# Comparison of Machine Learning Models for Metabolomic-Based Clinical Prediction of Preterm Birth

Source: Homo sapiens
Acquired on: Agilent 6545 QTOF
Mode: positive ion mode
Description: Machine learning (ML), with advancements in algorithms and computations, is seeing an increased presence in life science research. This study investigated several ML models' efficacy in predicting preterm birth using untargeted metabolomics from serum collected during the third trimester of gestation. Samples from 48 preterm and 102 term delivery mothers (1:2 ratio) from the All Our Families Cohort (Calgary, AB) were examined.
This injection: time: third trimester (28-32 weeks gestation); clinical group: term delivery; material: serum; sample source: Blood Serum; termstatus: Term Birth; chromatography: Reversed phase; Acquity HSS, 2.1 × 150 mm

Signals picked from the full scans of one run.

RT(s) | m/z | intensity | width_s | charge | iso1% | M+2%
290 | 942.046 | 8.3e2 | 12 | - | - | -
290 | 698.405 | 8.0e2 | 12 | - | - | -
290 | 951.551 | 5.9e2 | 14 | - | - | -
290 | 837.985 | 4.6e2 | 19 | - | - | -
290 | 638.383 | 4.6e2 | 22 | - | - | -
290 | 917.028 | 4.2e2 | 15 | - | - | -
290 | 845.489 | 4.0e2 | 24 | - | - | -
290 | 958.056 | 3.7e2 | 11 | - | - | -
290 | 429.269 | 3.4e2 | 2 | - | - | -
290 | 242.211 | 3.2e2 | 3 | - | - | -
290 | 191.068 | 1.0e3 | 4 | - | - | -
290 | 472.283 | 6.3e2 | 15 | - | - | -
290 | 289.160 | 3.6e2 | 2 | - | - | -
290 | 421.239 | 1.8e3 | 6 | - | - | -
290 | 613.339 | 9.9e2 | 3 | 1 | 39 | -
290 | 318.165 | 9.2e2 | 3 | - | - | -
290 | 950.549 | 8.9e2 | 12 | 2 | 89 | -
290 | 475.324 | 6.3e2 | 4 | - | - | -
290 | 123.080 | 5.9e2 | 6 | - | - | -
290 | 902.524 | 5.2e2 | 20 | - | - | -
290 | 887.515 | 4.8e2 | 15 | - | - | -
291 | 958.574 | 1.0e3 | 16 | - | - | -
291 | 455.262 | 5.1e2 | 3 | - | - | -
291 | 180.045 | 5.0e2 | 2 | - | - | -
291 | 973.063 | 4.5e2 | 12 | - | - | -
291 | 901.523 | 4.4e2 | 20 | - | - | -
291 | 581.347 | 4.1e2 | 7 | - | - | -
291 | 480.266 | 3.7e2 | 8 | - | - | -
291 | 233.114 | 3.6e2 | 2 | - | - | -
291 | 754.940 | 3.4e2 | 9 | - | - | -
291 | 151.075 | 3.3e2 | 2 | - | - | -
291 | 613.376 | 3.2e2 | 5 | - | - | -
291 | 941.544 | 9.6e2 | 15 | 1 | 82 | -
291 | 224.126 | 4.7e2 | 1 | - | - | -
291 | 203.067 | 4.4e2 | 3 | - | - | -
291 | 628.395 | 3.7e2 | 2 | - | - | -
291 | 614.045 | 3.4e2 | 3 | - | - | -
291 | 788.465 | 1.3e3 | 16 | - | - | -
291 | 104.008 | 3.5e2 | 11 | - | - | -
291 | 422.242 | 3.2e2 | 4 | - | - | -
292 | 650.734 | 4.1e2 | 6 | - | - | -
292 | 957.051 | 3.3e2 | 3 | - | - | -
292 | 957.572 | 1.8e3 | 17 | - | - | -
292 | 207.099 | 1.0e3 | 5 | - | - | -
292 | 461.293 | 8.3e2 | 14 | 2 | 59 | -
292 | 297.180 | 7.9e2 | 4 | - | - | -
292 | 893.518 | 5.1e2 | 27 | 2 | 104 | -
292 | 201.112 | 4.8e2 | 5 | - | - | -
292 | 472.785 | 4.0e2 | 11 | - | - | -
292 | 997.078 | 7.2e2 | 10 | 2 | 119 | -
292 | 949.548 | 5.2e2 | 19 | 2 | 80 | -
292 | 809.972 | 4.9e2 | 13 | - | - | -
292 | 692.413 | 4.2e2 | 20 | - | - | -
292 | 943.049 | 3.5e2 | 10 | - | - | -
292 | 283.151 | 3.4e2 | 6 | - | - | -
293 | 229.104 | 1.9e3 | 6 | - | - | -
293 | 225.110 | 1.7e3 | 7 | - | - | -
293 | 483.777 | 6.5e2 | 12 | - | - | -
293 | 98.044 | 5.9e2 | 3 | - | - | -
293 | 691.413 | 5.2e2 | 23 | - | - | -
293 | 846.989 | 4.1e2 | 11 | - | - | -
293 | 285.130 | 3.5e2 | 4 | - | - | -
293 | 945.565 | 1.5e3 | 16 | 1 | 24 | -
293 | 372.225 | 8.8e2 | 3 | - | - | -
293 | 753.937 | 6.7e2 | 12 | 2 | 89 | -
293 | 527.817 | 5.9e2 | 14 | 2 | 87 | -
293 | 844.490 | 4.8e2 | 28 | - | - | -
293 | 543.313 | 3.9e2 | 13 | - | - | -
293 | 687.418 | 3.8e2 | 6 | - | - | -
293 | 713.411 | 3.4e2 | 14 | - | - | -
293 | 124.533 | 3.2e2 | 3 | - | - | -
293 | 352.164 | 7.7e2 | 3 | - | - | -
293 | 998.081 | 5.8e2 | 10 | 2 | 70 | -
293 | 702.406 | 3.5e2 | 4 | - | - | -
294 | 153.055 | 1.3e3 | 4 | - | - | -
294 | 140.107 | 9.3e2 | 3 | - | - | -
294 | 703.413 | 8.4e2 | 9 | 1 | 46 | -
294 | 162.089 | 6.6e2 | 3 | - | - | -
294 | 948.550 | 5.4e2 | 18 | - | - | -
294 | 181.084 | 1.2e3 | 8 | - | - | -
294 | 809.472 | 7.1e2 | 14 | 1 | 66 | -
294 | 538.809 | 1.2e3 | 16 | 2 | 79 | -
294 | 317.156 | 7.1e2 | 9 | - | - | -
294 | 893.018 | 4.7e2 | 16 | - | - | -
294 | 167.106 | 3.6e2 | 2 | - | - | -
294 | 583.853 | 3.5e2 | 11 | - | - | -
295 | 649.877 | 1.3e3 | 15 | 1 | 34 | -
295 | 517.328 | 5.4e2 | 13 | - | - | -
295 | 921.039 | 5.1e2 | 12 | - | - | -
295 | 545.816 | 3.6e2 | 10 | - | - | -
295 | 483.287 | 8.6e2 | 3 | - | - | -
295 | 601.351 | 4.3e2 | 14 | - | - | -
295 | 227.088 | 3.7e2 | 4 | - | - | -
295 | 865.506 | 6.2e2 | 12 | - | - | -
295 | 595.346 | 5.0e2 | 18 | - | - | -
296 | 899.533 | 1.0e3 | 13 | 1 | 65 | -
296 | 949.052 | 4.5e2 | 18 | - | - | -
296 | 182.088 | 3.8e2 | 3 | - | - | -
296 | 868.501 | 3.4e2 | 5 | - | - | -
296 | 199.094 | 2.0e3 | 3 | - | - | -
296 | 516.827 | 8.2e2 | 12 | - | - | -
296 | 749.448 | 4.0e2 | 25 | - | - | -
296 | 803.479 | 3.8e2 | 19 | - | - | -
296 | 650.380 | 1.2e3 | 14 | - | - | -
296 | 340.177 | 8.6e2 | 3 | - | - | -
296 | 865.005 | 6.0e2 | 11 | - | - | -
296 | 657.380 | 4.7e2 | 11 | - | - | -
296 | 956.556 | 3.9e2 | 21 | - | - | -
296 | 435.218 | 3.8e2 | 6 | - | - | -
297 | 594.343 | 1.4e3 | 15 | 2 | 63 | -
297 | 221.078 | 1.3e3 | 4 | - | - | -
297 | 815.484 | 4.0e2 | 16 | - | - | -
297 | 486.189 | 3.2e2 | 2 | - | - | -
297 | 256.124 | 4.0e2 | 3 | - | - | -
297 | 658.384 | 3.2e2 | 6 | - | - | -
297 | 705.412 | 1.6e3 | 15 | 1 | 45 | -
297 | 490.321 | 1.3e3 | 3 | - | - | -
297 | 329.156 | 1.2e3 | 4 | - | - | -
297 | 109.064 | 9.0e2 | 4 | - | - | -
297 | 920.538 | 6.5e2 | 12 | 1 | 74 | -
297 | 976.572 | 5.1e2 | 11 | - | - | -
297 | 638.885 | 4.5e2 | 14 | 2 | 99 | -
297 | 683.929 | 3.3e2 | 4 | - | - | -
298 | 288.033 | 1.1e3 | 3 | - | - | -
298 | 169.086 | 6.8e2 | 5 | - | - | -
298 | 238.143 | 5.9e2 | 3 | - | - | -
298 | 583.351 | 5.4e2 | 16 | - | - | -
298 | 694.418 | 4.5e2 | 15 | 2 | 80 | -
298 | 123.080 | 4.1e2 | 4 | - | - | -
298 | 853.496 | 3.3e2 | 4 | - | - | -
298 | 279.181 | 1.3e3 | 3 | - | - | -
298 | 140.094 | 1.1e3 | 3 | - | - | -
298 | 627.894 | 5.2e2 | 14 | - | - | -
298 | 863.501 | 3.3e2 | 16 | - | - | -
298 | 183.101 | 3.2e2 | 2 | - | - | -
299 | 572.361 | 6.6e2 | 10 | 2 | 63 | -
299 | 359.167 | 6.1e2 | 3 | - | - | -
299 | 769.448 | 3.7e2 | 20 | - | - | -
299 | 88.509 | 3.5e2 | 7 | - | - | -
299 | 977.074 | 3.5e2 | 8 | - | - | -
299 | 465.266 | 1.0e3 | 6 | - | - | -
299 | 265.104 | 7.0e2 | 5 | - | - | -
299 | 762.449 | 4.1e2 | 15 | - | - | -
299 | 880.018 | 3.6e2 | 21 | - | - | -
299 | 91.504 | 3.4e2 | 5 | - | - | -
299 | 760.945 | 1.4e3 | 13 | - | - | -
299 | 705.913 | 1.3e3 | 14 | - | - | -
299 | 814.481 | 6.2e2 | 13 | - | - | -
299 | 712.418 | 4.7e2 | 21 | 1 | 66 | -
299 | 683.426 | 4.1e2 | 15 | - | - | -
299 | 566.330 | 3.9e2 | 4 | - | - | -
300 | 165.089 | 1.2e3 | 5 | - | - | -
300 | 211.131 | 4.3e2 | 5 | - | - | -
300 | 976.073 | 4.2e2 | 10 | - | - | -
300 | 858.505 | 3.9e2 | 23 | - | - | -
300 | 636.371 | 6.2e2 | 15 | - | - | -
300 | 271.115 | 1.1e3 | 5 | - | - | -
300 | 196.094 | 7.5e2 | 4 | - | - | -
300 | 281.098 | 4.4e2 | 4 | - | - | -
300 | 750.453 | 3.7e2 | 12 | - | - | -
300 | 943.989 | 3.6e2 | 35 | - | - | -
301 | 179.065 | 5.9e2 | 5 | - | - | -
301 | 761.447 | 1.4e3 | 13 | 2 | 46 | -
301 | 656.884 | 4.6e2 | 13 | - | - | -
301 | 860.513 | 3.8e2 | 11 | - | - | -
301 | 816.480 | 1.4e3 | 15 | 2 | 91 | -
301 | 175.073 | 9.1e2 | 3 | - | - | -
301 | 372.225 | 6.8e2 | 3 | - | - | -
301 | 873.517 | 5.3e2 | 16 | - | - | -
301 | 213.110 | 4.6e2 | 8 | - | - | -
301 | 936.547 | 4.1e2 | 14 | 1 | 78 | -
301 | 915.538 | 3.8e2 | 10 | - | - | -
301 | 738.961 | 3.6e2 | 4 | - | - | -
301 | 483.294 | 3.5e2 | 3 | - | - | -
301 | 654.382 | 3.4e2 | 13 | - | - | -
301 | 768.950 | 3.3e2 | 10 | - | - | -
302 | 219.062 | 9.8e2 | 3 | - | - | -
302 | 925.547 | 4.5e2 | 23 | - | - | -
302 | 914.538 | 3.2e2 | 6 | - | - | -
302 | 362.190 | 8.0e2 | 3 | - | - | -
302 | 767.952 | 4.1e2 | 17 | - | - | -
302 | 105.033 | 9.7e2 | 4 | - | - | -
302 | 823.486 | 5.1e2 | 17 | - | - | -
302 | 297.130 | 4.0e2 | 7 | - | - | -
302 | 125.540 | 3.7e2 | 3 | - | - | -
302 | 712.920 | 3.5e2 | 12 | - | - | -
302 | 806.479 | 3.3e2 | 10 | - | - | -
303 | 153.090 | 1.0e3 | 4 | - | - | -
303 | 215.127 | 8.4e2 | 4 | - | - | -
303 | 171.101 | 5.4e2 | 3 | - | - | -
303 | 131.001 | 4.9e2 | 5 | - | - | -
303 | 824.481 | 4.8e2 | 27 | - | - | -
303 | 850.505 | 3.5e2 | 6 | - | - | -
303 | 239.088 | 1.4e3 | 4 | - | - | -
303 | 257.099 | 1.1e3 | 3 | - | - | -
303 | 361.182 | 7.4e2 | 8 | - | - | -
303 | 279.119 | 5.2e2 | 7 | - | - | -
303 | 991.583 | 4.0e2 | 20 | - | - | -
303 | 188.128 | 3.1e2 | 1 | - | - | -
303 | 872.013 | 1.3e3 | 13 | 2 | 118 | -
